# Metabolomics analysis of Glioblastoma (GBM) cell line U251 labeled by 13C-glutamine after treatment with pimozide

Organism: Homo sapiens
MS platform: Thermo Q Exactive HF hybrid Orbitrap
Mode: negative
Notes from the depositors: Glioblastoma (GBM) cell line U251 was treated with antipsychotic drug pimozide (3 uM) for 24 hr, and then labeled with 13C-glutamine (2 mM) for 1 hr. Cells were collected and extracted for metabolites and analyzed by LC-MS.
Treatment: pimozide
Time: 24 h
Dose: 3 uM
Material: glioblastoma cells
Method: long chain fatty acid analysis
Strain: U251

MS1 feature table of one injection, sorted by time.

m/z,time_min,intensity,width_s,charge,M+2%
459.209,5.25,3.5e5,31,-,-
477.218,5.26,1.1e5,2,-,-
187.134,5.27,1.4e5,2,-,-
333.019,5.27,1.2e5,6,-,-
301.011,5.28,1.2e5,4,-,-
271.192,5.28,1.2e5,5,-,-
251.129,5.28,1.2e5,15,-,-
212.652,5.29,1.2e5,1,-,-
279.127,5.29,2.6e5,2,-,-
478.196,5.29,2.7e5,11,-,-
515.230,5.29,1.3e5,4,-,-
273.016,5.30,1.7e5,5,-,-
255.124,5.30,5.3e5,14,-,-
212.658,5.30,1.3e5,1,-,-
321.019,5.31,1.0e5,1,-,-
331.177,5.32,2.2e5,6,-,-
463.014,5.33,1.2e5,6,-,-
608.321,5.34,1.3e5,3,-,-
497.201,5.34,1.2e5,2,-,-
195.139,5.35,2.1e5,7,-,-
634.179,5.35,8.4e4,7,-,-
239.129,5.35,1.7e5,4,-,-
309.170,5.36,9.1e4,3,-,-
202.987,5.37,1.0e5,5,-,-
464.233,5.37,1.0e5,3,-,-
402.008,5.37,1.2e5,5,-,-
492.207,5.37,1.1e5,1,-,-
299.014,5.37,1.0e5,2,-,-
212.652,5.38,9.9e4,1,-,-
251.095,5.38,3.6e5,2,-,-
463.014,5.38,1.0e5,1,-,-
212.662,5.38,7.9e4,1,3,-
259.001,5.39,2.0e5,70,-,-
636.191,5.39,8.4e4,1,-,-
285.135,5.40,3.7e5,20,-,-
317.007,5.40,1.0e5,8,-,-
271.192,5.41,9.6e4,6,-,-
207.008,5.41,9.8e4,4,-,-
197.119,5.42,1.1e5,1,-,-
319.040,5.42,9.4e4,6,-,-
276.992,5.44,1.4e5,6,-,-
281.143,5.46,2.1e5,3,-,-
463.014,5.47,9.7e4,5,-,-
279.127,5.47,2.3e5,3,-,-
303.108,5.48,1.7e5,2,-,-
302.114,5.48,5.4e5,3,-,-
237.113,5.48,2.7e5,7,-,-
317.006,5.48,9.0e4,5,-,-
211.081,5.49,9.8e4,2,-,-
507.192,5.49,9.2e4,2,-,-
212.660,5.49,8.5e4,2,-,-
244.042,5.49,1.3e5,2,-,-
403.003,5.49,9.4e4,4,-,-
212.652,5.49,9.1e4,1,-,-
538.243,5.49,3.2e5,2,-,-
594.154,5.49,1.1e5,2,-,-
241.145,5.50,1.1e5,2,-,-
196.026,5.50,1.0e5,2,-,-
524.226,5.51,4.8e5,49,-,-
215.165,5.51,1.7e5,6,-,-
431.227,5.51,2.6e5,5,1,-
233.113,5.51,4.8e5,39,-,-
226.995,5.51,1.4e5,6,-,-
215.129,5.52,1.6e5,1,-,-
475.208,5.53,1.2e5,4,-,-
520.222,5.53,2.7e5,17,-,-
351.009,5.53,1.3e5,2,-,-
224.997,5.53,9.5e4,10,-,-
187.134,5.53,4.8e5,8,1,-
211.134,5.53,1.3e5,5,-,-
268.067,5.54,7.7e4,2,-,-
594.153,5.55,9.2e4,1,-,-
514.189,5.55,2.0e5,13,-,-
251.129,5.56,4.7e5,3,-,-
227.165,5.56,1.5e5,8,-,-
212.657,5.56,1.0e5,2,-,-
207.139,5.57,3.0e5,3,-,-
268.984,5.57,1.3e5,2,-,-
181.160,5.57,1.0e5,2,-,-
252.132,5.57,9.7e4,2,-,-
257.139,5.58,1.2e5,2,-,-
297.219,5.58,5.5e5,9,1,-
237.150,5.58,1.1e5,1,-,-
512.191,5.59,5.4e5,43,-,-
193.087,5.59,4.4e5,9,-,-
574.191,5.59,1.4e5,5,-,-
624.119,5.59,1.0e5,2,-,-
369.000,5.60,9.4e4,4,-,-
490.193,5.60,9.3e4,11,-,-
313.148,5.60,1.0e5,3,-,-
211.098,5.60,1.9e5,16,-,-
240.992,5.60,1.1e5,1,-,-
623.117,5.61,2.3e5,2,-,-
513.196,5.61,1.7e5,12,-,-
305.023,5.61,1.5e5,7,-,-
212.653,5.61,1.3e5,1,-,-
355.021,5.61,2.0e5,49,-,-
269.086,5.62,3.0e5,3,-,-
309.100,5.62,9.1e4,1,-,-
498.192,5.63,9.5e4,2,-,-
341.162,5.63,8.8e4,4,-,-
297.170,5.64,1.1e5,3,-,-
257.103,5.64,8.2e4,8,-,-
359.171,5.64,8.1e4,3,-,-
299.187,5.64,2.7e5,11,-,-
479.223,5.64,1.8e5,39,-,-
558.218,5.65,1.8e5,37,-,-
247.983,5.65,9.7e4,2,-,-
301.166,5.65,1.4e5,5,-,-
247.001,5.66,1.2e5,4,-,-
263.132,5.66,1.2e5,2,-,-
269.140,5.66,2.9e5,8,-,-
231.160,5.66,1.7e5,6,-,-
212.661,5.66,1.2e5,2,-,-
225.150,5.67,5.6e5,5,-,-
299.947,5.67,9.5e4,2,-,-
538.241,5.67,2.3e5,1,-,-
283.119,5.68,1.2e5,3,-,-
212.659,5.68,7.8e4,1,-,-
207.139,5.68,1.6e5,4,-,-
226.154,5.68,9.4e4,4,-,-
319.040,5.68,8.1e4,14,-,-
509.293,5.69,9.9e4,2,-,-
475.209,5.69,9.6e4,8,-,-
329.162,5.69,2.5e5,4,-,-
549.239,5.70,1.3e5,3,-,-
290.197,5.70,9.0e4,2,-,-
268.985,5.70,8.5e4,1,-,-
279.127,5.71,2.8e5,3,-,-
256.192,5.71,2.3e5,7,-,-
337.030,5.71,1.4e5,46,-,-
243.160,5.71,2.1e5,7,-,-
281.143,5.72,2.3e5,3,-,-
323.014,5.72,2.1e5,58,-,-
212.653,5.72,9.7e4,1,-,-
333.019,5.72,1.1e5,7,-,-
341.005,5.72,2.3e5,59,-,-
560.145,5.73,1.1e5,9,-,-
365.026,5.73,7.7e4,3,-,-
289.011,5.73,1.1e5,2,-,-
594.153,5.74,8.4e4,4,-,-
227.129,5.75,3.1e5,7,-,-
623.117,5.75,9.4e4,2,-,-
223.020,5.75,9.3e4,3,-,-
319.003,5.75,1.1e5,7,-,-
209.155,5.76,3.4e5,9,1,-
301.011,5.76,1.1e5,5,-,-
199.134,5.77,3.0e5,11,-,-
284.999,5.77,1.0e5,3,-,-
199.098,5.77,9.2e4,1,-,-
308.998,5.77,2.1e5,40,-,-
237.150,5.77,1.1e5,4,-,-
349.012,5.77,9.6e4,9,-,-
359.256,5.77,1.5e5,6,-,-
315.028,5.78,7.6e4,1,-,-
215.093,5.78,1.1e5,2,-,-
198.159,5.78,8.4e4,3,-,-
331.251,5.78,1.5e5,6,-,-
262.994,5.78,1.1e5,3,-,-
367.181,5.79,9.0e4,6,-,-
373.271,5.79,2.5e5,6,-,-
242.148,5.80,3.0e5,7,-,-
549.099,5.80,2.4e5,3,1,-
327.182,5.80,1.4e5,8,-,-
341.196,5.80,1.0e5,5,-,-
326.246,5.80,2.2e5,6,1,-
373.033,5.80,2.1e5,3,-,-
375.028,5.80,1.0e5,2,-,-
180.991,5.80,8.5e4,1,-,-
285.135,5.81,1.5e5,4,-,-
197.155,5.81,5.5e5,7,-,-
283.239,5.81,1.5e5,5,-,-
319.215,5.81,1.0e5,5,-,-
538.244,5.82,2.7e5,1,-,-
346.235,5.82,1.2e5,4,-,-
549.239,5.83,8.6e4,2,-,-
397.232,5.83,1.3e5,5,-,-
212.660,5.84,9.0e4,2,-,-
454.239,5.84,9.5e4,5,-,-
317.106,5.84,1.5e5,3,-,-
540.217,5.85,7.9e4,1,-,-
283.155,5.87,1.1e5,7,-,-
223.134,5.88,2.6e5,22,1,-
339.008,5.88,1.2e5,150,-,-
483.225,5.89,1.3e5,2,-,-
183.103,5.89,8.8e4,1,-,-
283.119,5.89,1.1e5,4,-,-
355.140,5.89,9.7e4,2,-,-
475.210,5.89,8.4e4,1,-,-
269.003,5.90,8.4e4,1,-,-
326.989,5.90,9.9e4,19,-,-
285.135,5.90,1.1e5,2,-,-
269.140,5.92,1.5e5,12,-,-
383.015,5.92,1.1e5,31,-,-
271.155,5.92,1.1e5,6,-,-
271.192,5.92,1.0e5,4,-,-
385.188,5.92,9.4e4,2,-,-
235.002,5.94,8.5e4,1,-,-
398.221,5.94,1.7e5,5,-,-
415.022,5.95,8.7e4,1,-,-
